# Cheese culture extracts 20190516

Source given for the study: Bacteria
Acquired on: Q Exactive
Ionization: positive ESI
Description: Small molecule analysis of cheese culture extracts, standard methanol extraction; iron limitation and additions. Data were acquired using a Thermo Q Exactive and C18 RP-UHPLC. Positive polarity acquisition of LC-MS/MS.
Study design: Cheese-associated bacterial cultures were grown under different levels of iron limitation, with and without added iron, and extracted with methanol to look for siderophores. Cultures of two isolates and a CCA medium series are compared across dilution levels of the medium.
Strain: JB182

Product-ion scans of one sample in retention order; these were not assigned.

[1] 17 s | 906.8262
Ion m/z, int
226.9518, 100
158.9643, 48
90.9767, 38
362.9267, 16
430.9140, 12

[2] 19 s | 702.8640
Ion m/z, int
226.9518, 100
158.9643, 57
90.9768, 49
362.9268, 14
294.9394, 5
430.9140, 3

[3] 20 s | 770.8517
Ion m/z, int
226.9518, 100
158.9643, 56
90.9768, 49
362.9267, 16
430.9142, 7
294.9396, 4

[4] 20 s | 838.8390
Ion m/z, int
226.9518, 100
158.9643, 46
90.9767, 31
362.9267, 18
430.9142, 11
294.9383, 4

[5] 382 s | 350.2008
Ion m/z, int
327.1850, 100
345.1955, 46
350.2007, 13
309.1745, 11

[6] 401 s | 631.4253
Ion m/z, int
353.2007, 100
335.1897, 76
376.2168, 13
631.4244, 8

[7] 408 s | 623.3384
Ion m/z, int
623.3384, 100
106.0629, 14
223.1045, 12
61.4540, 8
74.4558, 7
57.5280, 6
56.2826, 6
76.6877, 6
63.8482, 5

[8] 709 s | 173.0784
Ion m/z, int
173.0800, 100
90.9767, 4
132.0557, 2
131.0818, 1
88.0758, 1
